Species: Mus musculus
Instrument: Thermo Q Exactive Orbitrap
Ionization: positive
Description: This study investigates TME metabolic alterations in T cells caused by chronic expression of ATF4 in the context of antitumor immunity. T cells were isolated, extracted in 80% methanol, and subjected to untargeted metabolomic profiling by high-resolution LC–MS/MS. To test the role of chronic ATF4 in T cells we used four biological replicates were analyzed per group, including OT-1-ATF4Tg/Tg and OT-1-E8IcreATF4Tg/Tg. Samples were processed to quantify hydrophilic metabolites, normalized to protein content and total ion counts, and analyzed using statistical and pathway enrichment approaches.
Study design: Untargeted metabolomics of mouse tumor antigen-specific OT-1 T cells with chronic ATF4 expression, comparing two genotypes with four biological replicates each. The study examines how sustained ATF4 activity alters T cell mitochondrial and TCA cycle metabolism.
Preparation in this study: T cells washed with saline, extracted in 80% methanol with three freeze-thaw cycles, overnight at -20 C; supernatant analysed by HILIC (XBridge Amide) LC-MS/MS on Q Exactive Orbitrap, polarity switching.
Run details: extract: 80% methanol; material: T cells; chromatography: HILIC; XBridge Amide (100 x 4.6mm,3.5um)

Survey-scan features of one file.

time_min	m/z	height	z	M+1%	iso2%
7.04	124.0757	1.7e4	-	-	-
7.07	185.1282	8.7e4	-	-	-
7.07	231.1237	6.4e4	-	-	-
7.07	172.0966	5.6e4	-	-	-
7.07	176.1643	5.4e4	-	-	-
7.07	186.8280	4.5e4	-	-	-
7.07	216.1590	4.4e4	-	-	-
7.07	165.1133	4.3e4	-	-	-
7.07	246.7836	3.8e4	-	-	-
7.07	219.0796	2.8e4	-	-	-
7.07	125.0838	2.0e4	-	-	-
7.07	304.7418	1.9e4	-	-	-
7.07	210.0870	1.9e4	-	-	-
7.07	156.8773	1.6e4	-	-	-
7.09	150.9765	4.7e5	-	-	-
7.09	135.0026	1.5e5	-	-	-
7.09	289.1863	6.2e4	-	-	-
7.09	132.1180	6.1e4	-	-	-
7.09	391.0713	5.7e4	-	-	-
7.09	168.9485	5.5e4	-	-	-
7.09	203.1023	5.2e4	-	-	-
7.09	153.0899	4.5e4	-	-	-
7.09	172.8512	4.3e4	-	-	-
7.09	188.8252	3.5e4	-	-	-
7.09	152.9747	3.3e4	-	-	-
7.09	186.1122	3.2e4	-	-	-
7.09	237.1957	2.9e4	-	-	-
7.09	260.7603	2.3e4	-	-	-
7.09	262.7576	1.8e4	-	-	-
7.12	335.1050	3.9e5	1	14	-
7.12	198.7105	8.2e4	-	-	-
7.12	270.1542	6.5e4	-	-	-
7.12	316.1748	6.3e4	-	-	-
7.12	137.1070	4.6e4	-	-	-
7.12	320.7159	2.3e4	-	-	-
7.12	144.1129	2.2e4	-	-	-
7.12	253.1279	2.0e4	-	-	-
7.12	267.9888	1.8e4	-	-	-
7.12	212.1641	1.7e4	-	-	-
7.15	112.8956	3.7e5	-	-	-
7.15	291.0833	1.3e5	-	-	-
7.15	275.1096	5.7e4	-	-	-
7.15	115.1229	5.3e4	-	-	-
7.15	192.0031	4.7e4	-	-	-
7.15	253.1906	3.4e4	-	-	-
7.15	118.1225	3.3e4	-	-	-
7.15	207.9769	3.2e4	-	-	-
7.15	213.1129	2.2e4	-	-	-
7.15	196.1330	2.0e4	-	-	-
7.15	201.1676	1.7e4	-	-	-
7.18	114.8926	9.2e4	-	-	-
7.18	146.1586	6.4e4	-	-	-
7.18	257.2220	6.1e4	-	-	-
7.18	170.0809	3.1e4	-	-	-
7.21	258.0734	2.1e5	-	-	-
7.21	242.0994	2.0e5	-	-	-
7.21	278.1705	1.3e5	-	-	-
7.21	280.0553	7.8e4	-	-	-
7.21	210.1000	4.0e4	-	-	-
7.21	147.1709	2.4e4	-	-	-
7.21	223.0579	2.3e4	-	-	-
7.21	274.2122	1.8e4	-	-	-
7.21	378.3579	1.8e4	-	-	-
7.24	241.0491	3.3e5	-	-	-
7.24	200.0227	1.9e5	-	-	-
7.24	225.0716	1.8e5	-	-	-
7.24	247.0574	1.1e5	-	-	-
7.24	237.9784	1.0e5	-	-	-
7.24	434.3115	1.0e5	1	26	-
7.24	231.0835	8.5e4	-	-	-
7.24	140.0013	6.6e4	-	-	-
7.24	296.0290	6.5e4	-	-	-
7.24	353.9876	4.2e4	-	-	-
7.24	227.0693	3.0e4	-	-	-
7.24	124.0237	2.8e4	-	-	-
7.24	414.2142	2.4e4	-	-	-
7.24	435.3684	2.1e4	-	-	-
7.24	396.4129	1.8e4	-	-	-
7.24	140.1068	1.7e4	-	-	-
7.24	82.0417	1.6e4	-	-	-
7.30	206.0771	2.0e5	1	9	12
7.30	184.0452	9.5e4	-	-	-
7.30	104.1069	6.2e4	-	-	-
7.30	224.0876	3.0e4	-	-	-
7.30	294.9284	3.0e4	-	-	-
7.30	132.0611	2.6e4	-	-	-
7.30	168.1016	2.5e4	-	-	-
7.30	230.1859	2.0e4	-	-	-
7.32	402.2113	7.3e4	-	-	-
7.32	61.0286	6.4e4	-	-	-
7.32	174.1486	4.6e4	-	-	-
7.32	183.1237	3.7e4	-	-	-
7.35	161.9926	3.1e4	-	-	-
7.35	316.1747	2.9e4	-	-	-
7.35	180.9871	2.5e4	-	-	-
7.35	236.9148	2.4e4	-	-	-
7.38	222.0546	2.2e5	-	-	-
7.38	318.1903	1.2e5	-	-	-
7.38	166.0513	7.3e4	-	-	-
7.38	183.0612	7.2e4	-	-	-
7.38	182.0314	5.8e4	-	-	-
7.38	206.0271	4.2e4	-	-	-
7.38	270.1098	4.0e4	-	-	-
7.38	278.9516	3.7e4	-	-	-
7.38	242.0523	2.8e4	-	-	-
7.38	152.8881	2.5e4	-	-	-
7.38	242.1746	2.4e4	-	-	-
7.38	175.1309	2.3e4	-	-	-
7.38	184.1208	2.0e4	-	-	-
7.38	75.0633	1.7e4	-	-	-
7.41	176.1391	2.5e5	1	8	-
7.41	218.9429	2.1e5	-	-	-
7.41	202.9690	1.5e5	-	-	-
7.41	234.9167	9.5e4	-	-	-
7.41	222.0049	8.2e4	-	-	-
7.41	146.1174	7.8e4	-	-	-
7.41	80.9478	5.8e4	-	-	-
7.41	146.1591	5.5e4	-	-	-
7.41	255.2061	4.5e4	-	-	-
7.41	199.0387	4.3e4	-	-	-
7.41	132.1422	3.1e4	-	-	-
7.41	220.9409	3.0e4	-	-	-
7.41	196.9520	2.8e4	-	-	-
7.41	233.0780	2.5e4	-	-	-
7.41	82.9448	2.3e4	-	-	-
7.41	188.0915	2.2e4	-	-	-
7.41	185.0210	1.8e4	-	-	-
7.41	121.9695	1.8e4	-	-	-
7.41	168.0906	1.8e4	-	-	-
7.44	136.1119	6.2e4	-	-	-
7.44	188.0704	5.9e4	-	-	-
7.44	123.0917	4.5e4	-	-	-
7.44	184.1806	3.9e4	-	-	-
7.44	226.0238	2.5e4	-	-	-
7.44	155.1541	2.3e4	-	-	-
7.44	195.1488	2.0e4	-	-	-
7.44	190.0859	1.9e4	-	-	-
7.44	134.0710	1.8e4	-	-	-
7.44	217.1043	1.6e4	-	-	-
7.44	203.1022	1.6e4	-	-	-
7.47	205.0968	3.2e5	1	14	-
7.47	166.0933	4.3e4	-	-	-
7.47	151.1227	3.6e4	-	-	-
7.47	80.9930	3.5e4	-	-	-
7.47	202.1435	2.4e4	-	-	-
7.47	195.9681	2.0e4	-	-	-
7.50	198.0870	1.5e5	-	-	-
7.50	166.0802	3.3e4	-	-	-
7.50	118.0919	2.5e4	-	-	-
7.50	260.7602	1.7e4	-	-	-
7.52	239.2114	9.1e4	-	-	-
7.52	121.0839	5.8e4	-	-	-
7.52	241.9975	2.4e4	-	-	-
7.52	226.0727	2.2e4	-	-	-
7.52	163.1115	2.1e4	-	-	-
7.52	193.0969	1.8e4	-	-	-
7.52	164.0452	1.7e4	-	-	-
7.55	176.8750	9.1e4	-	-	-
7.55	144.9272	9.1e4	-	-	-
7.55	188.1278	8.1e4	-	-	-
7.55	247.1661	6.4e4	-	-	-
7.55	262.9770	3.3e4	-	-	-
7.55	286.2481	3.1e4	-	-	-
7.55	174.0759	2.7e4	-	-	-
7.55	192.1015	2.0e4	-	-	-
7.55	159.0995	2.0e4	-	-	-
7.55	168.8619	2.0e4	-	-	-
7.55	260.0437	2.0e4	-	-	-
7.55	152.1432	1.8e4	-	-	-
7.58	100.1120	4.0e5	1	7	-
7.58	132.0964	3.1e5	-	-	-
7.58	132.1059	3.1e5	-	-	-
7.58	148.0966	2.0e5	-	-	-
7.58	94.9295	1.9e5	-	-	-
7.58	160.9011	1.5e5	-	-	-
7.58	208.0133	1.1e5	-	-	-
7.58	176.0655	5.3e4	-	-	-
7.58	125.1073	5.0e4	-	-	-
7.58	166.0787	4.4e4	-	-	-
7.58	294.2017	3.1e4	-	-	-
7.58	288.1952	3.0e4	-	-	-
7.58	196.1330	2.1e4	-	-	-
7.58	178.8731	2.1e4	-	-	-
7.58	180.1128	2.0e4	-	-	-
7.58	201.1676	2.0e4	-	-	-
7.61	138.9381	2.0e5	-	-	-
7.61	192.0394	1.3e5	-	-	-
7.61	146.1587	6.9e4	-	-	-
7.61	96.9276	3.7e4	-	-	-
7.61	132.1162	2.4e4	-	-	-
7.61	128.9535	2.0e4	-	-	-
7.61	196.9610	1.7e4	-	-	-
7.61	106.0862	1.7e4	-	-	-
7.64	219.0971	5.9e4	-	-	-
7.64	138.9194	2.7e4	-	-	-
7.64	255.1184	2.2e4	-	-	-
7.64	168.0922	1.8e4	-	-	-
7.67	132.0838	6.0e4	-	-	-
7.67	215.2227	5.7e4	-	-	-
7.67	132.1185	5.4e4	-	-	-
7.67	180.1015	4.8e4	-	-	-
7.67	130.1422	4.1e4	-	-	-
7.67	246.1268	3.4e4	-	-	-
7.67	228.2317	1.9e4	-	-	-
7.70	207.9979	1.2e5	-	-	-
7.70	223.9718	1.0e5	-	-	-
7.70	146.1589	8.8e4	-	-	-
7.70	132.1114	6.9e4	-	-	-
7.70	147.1707	4.2e4	-	-	-
7.70	257.2331	2.6e4	-	-	-
7.70	146.1749	2.3e4	-	-	-
7.70	195.1601	2.1e4	-	-	-
7.72	74.0600	4.6e5	-	-	-
7.72	189.9874	4.5e5	-	-	-
7.72	148.0601	1.2e5	-	-	-
7.72	395.4097	8.3e4	1	28	-
7.72	213.2070	7.4e4	-	-	-
7.72	103.0865	2.8e4	-	-	-
7.72	414.2141	2.5e4	-	-	-
7.72	226.1545	2.5e4	-	-	-
7.72	146.1446	2.3e4	-	-	-
7.72	216.1224	2.2e4	-	-	-
7.72	122.0634	1.7e4	-	-	-
7.75	171.0762	1.7e5	-	-	-
7.75	189.0868	6.7e4	-	-	-
7.75	134.1084	5.9e4	-	-	-
7.75	274.1046	3.3e4	-	-	-
7.75	326.2793	2.9e4	-	-	-
7.75	225.2069	2.9e4	-	-	-
7.78	60.0446	4.5e5	-	-	-
7.78	370.1997	4.1e5	-	-	-
7.78	299.0431	2.4e5	-	-	-
7.78	315.0170	1.9e5	-	-	-
7.78	283.0694	5.8e4	-	-	-
7.78	173.1646	3.7e4	-	-	-
7.78	256.1749	2.7e4	-	-	-
7.78	85.0759	2.2e4	-	-	-
7.78	240.1338	1.9e4	-	-	-
7.78	201.0868	1.7e4	-	-	-
7.81	146.1595	8.2e4	-	-	-
7.81	225.1957	6.9e4	-	-	-
7.81	223.1800	6.0e4	-	-	-
7.81	431.3865	5.0e4	-	-	-
7.81	271.2010	2.3e4	-	-	-
7.81	155.1541	2.0e4	-	-	-
7.81	136.0215	1.7e4	-	-	-
7.81	191.0810	1.6e4	-	-	-
7.84	141.0657	4.5e5	1	7	-
7.84	132.0606	3.3e4	-	-	-
7.84	220.1327	2.1e4	-	-	-
7.87	146.1710	1.0e5	-	-	-
7.87	132.1099	6.9e4	-	-	-
7.87	190.1071	3.9e4	-	-	-
7.87	183.0432	3.5e4	-	-	-
7.87	316.2718	2.9e4	-	-	-
7.87	224.1389	2.3e4	-	-	-
7.87	187.1438	2.2e4	-	-	-
7.89	236.1488	2.3e5	1	13	-
7.89	228.1703	6.3e4	-	-	-
7.89	116.1069	5.9e4	-	-	-
7.89	259.2380	5.4e4	-	-	-
7.89	152.0472	3.4e4	-	-	-
7.89	255.1698	2.7e4	-	-	-
7.89	139.0974	2.3e4	-	-	-
7.89	172.8513	2.2e4	-	-	-
7.89	184.1331	2.1e4	-	-	-
7.89	163.1115	1.9e4	-	-	-
7.89	75.0634	1.6e4	-	-	-
7.92	160.0755	4.1e5	1	9	-
7.92	166.0724	1.8e5	-	-	-
7.92	146.1697	9.2e4	-	-	-
7.92	132.1135	6.1e4	-	-	-
7.92	204.0279	5.5e4	-	-	-
7.92	225.2320	4.7e4	-	-	-
7.92	263.9198	4.7e4	-	-	-
7.92	148.1717	4.5e4	-	-	-
7.92	188.0540	3.8e4	-	-	-
7.92	215.1751	3.8e4	-	-	-
7.92	286.2483	2.8e4	-	-	-
7.92	247.9459	2.4e4	-	-	-
7.92	337.8520	2.3e4	-	-	-
7.92	152.0815	2.2e4	-	-	-
7.92	106.0862	2.2e4	-	-	-
7.92	279.8936	2.1e4	-	-	-
7.92	396.4131	2.0e4	-	-	-
7.92	137.0648	1.8e4	-	-	-
7.92	163.0863	1.7e4	-	-	-
7.95	255.2063	2.8e5	1	17	-
7.95	102.0912	1.1e5	-	-	-
7.95	229.1906	6.1e4	-	-	-
7.95	252.2428	1.8e4	-	-	-
7.98	183.1490	1.5e5	-	-	-
8.01	216.1703	4.2e4	-	-	-
8.01	172.1694	3.7e4	-	-	-
8.01	186.8280	2.1e4	-	-	-
8.04	122.0963	2.4e5	1	9	-
8.04	118.0816	1.7e5	-	-	-
8.04	241.1906	1.0e5	-	-	-
8.04	243.2175	2.3e4	-	-	-
8.04	212.1641	2.1e4	-	-	-
8.04	220.1175	1.9e4	-	-	-
8.07	186.1617	5.3e4	-	-	-
8.07	123.1167	4.8e4	-	-	-
8.10	118.1003	4.2e4	-	-	-
8.10	118.0946	3.6e4	-	-	-
8.10	111.0915	2.9e4	-	-	-
8.12	119.0833	7.0e4	-	-	-
8.12	176.1641	4.8e4	-	-	-
8.12	170.8540	3.7e4	-	-	-
8.12	176.1284	3.0e4	-	-	-
8.12	104.0528	2.3e4	-	-	-
8.12	295.9456	2.2e4	-	-	-
8.12	148.1159	2.1e4	-	-	-
8.12	213.1129	1.9e4	-	-	-
8.12	100.0393	1.7e4	-	-	-
8.15	198.2088	3.9e5	-	-	-
8.15	96.9217	1.4e5	-	-	-
8.15	191.1751	5.9e4	-	-	-
8.15	118.0931	3.8e4	-	-	-
8.15	118.0721	3.5e4	-	-	-
8.15	301.2841	2.7e4	-	-	-
8.15	261.1229	2.3e4	-	-	-
8.15	168.1469	2.1e4	-	-	-
8.15	144.1129	2.1e4	-	-	-
8.15	121.9743	2.0e4	-	-	-
8.15	247.9458	1.9e4	-	-	-
8.15	82.9448	1.6e4	-	-	-
8.18	133.0315	1.1e5	-	-	-
8.18	176.8750	6.3e4	-	-	-
8.18	206.0395	3.5e4	-	-	-
8.18	152.1067	1.9e4	-	-	-
8.18	217.1042	1.7e4	-	-	-
8.21	78.9556	1.2e5	-	-	-
8.21	512.4889	5.6e4	-	-	-
8.21	177.1364	4.9e4	-	-	-
8.21	375.2479	4.9e4	-	-	-
8.21	237.9873	2.2e4	-	-	-
8.21	154.1224	1.6e4	-	-	-
8.24	263.2437	2.6e5	1	12	-
8.24	235.1647	1.8e5	1	10	-
8.24	118.0905	1.8e5	-	-	-
8.24	202.1547	1.2e5	-	-	-
8.24	222.0134	5.9e4	-	-	-
8.24	145.0493	4.0e4	-	-	-
8.24	178.0859	4.0e4	-	-	-
8.24	112.0756	2.5e4	-	-	-
8.24	62.9819	2.3e4	-	-	-
8.24	195.1601	1.9e4	-	-	-
8.24	224.1390	1.8e4	-	-	-
8.24	124.0237	1.6e4	-	-	-
8.27	118.0896	1.7e5	-	-	-
8.27	115.0865	1.5e5	-	-	-
8.27	160.9011	1.3e5	-	-	-
8.27	144.9272	9.0e4	-	-	-
8.27	118.1008	4.5e4	-	-	-
8.27	176.1470	3.9e4	-	-	-
8.27	128.9536	3.8e4	-	-	-
8.27	166.0932	3.5e4	-	-	-
8.27	166.1070	3.0e4	-	-	-
8.27	176.1461	3.0e4	-	-	-
8.27	138.9194	2.5e4	-	-	-
8.30	118.0818	1.7e5	-	-	-
8.30	118.1224	9.0e4	-	-	-
8.30	251.1959	4.3e4	-	-	-
8.30	241.1905	3.6e4	-	-	-
8.30	174.1487	2.7e4	-	-	-
8.30	152.8881	2.6e4	-	-	-
8.33	215.1750	1.1e5	-	-	-
8.33	118.0825	7.6e4	-	-	-
8.33	122.9455	5.8e4	-	-	-
8.33	259.8917	4.9e4	-	-	-
8.33	243.9177	3.4e4	-	-	-
8.33	201.1594	3.1e4	-	-	-
8.33	99.0916	3.0e4	-	-	-
8.33	161.9926	2.3e4	-	-	-
8.35	186.9951	3.6e4	-	-	-
8.35	108.0807	3.2e4	-	-	-
8.38	104.1069	2.5e5	-	-	-
8.38	290.2431	9.2e4	-	-	-
8.38	348.9292	6.2e4	-	-	-
8.38	332.9555	5.6e4	-	-	-
8.38	473.9439	3.8e4	-	-	-
8.38	364.9031	3.3e4	-	-	-
8.38	183.1237	3.3e4	-	-	-
8.38	457.9700	3.0e4	-	-	-
8.38	262.1642	2.2e4	-	-	-
8.38	239.1485	1.6e4	-	-	-
8.41	126.0165	2.1e5	-	-	-
8.41	204.2259	7.0e4	-	-	-
8.41	294.9997	5.7e4	-	-	-
8.41	326.9473	4.2e4	-	-	-
8.44	258.1695	3.2e5	1	12	-
8.44	435.9882	9.0e4	-	-	-
8.44	434.3115	5.1e4	-	-	-
8.44	451.9623	4.6e4	-	-	-
8.44	121.0646	4.5e4	-	-	-
8.44	561.0025	4.5e4	-	-	-
8.47	310.9734	8.7e4	-	-	-
8.47	60.0639	6.4e4	-	-	-
8.47	245.2331	5.8e4	-	-	-
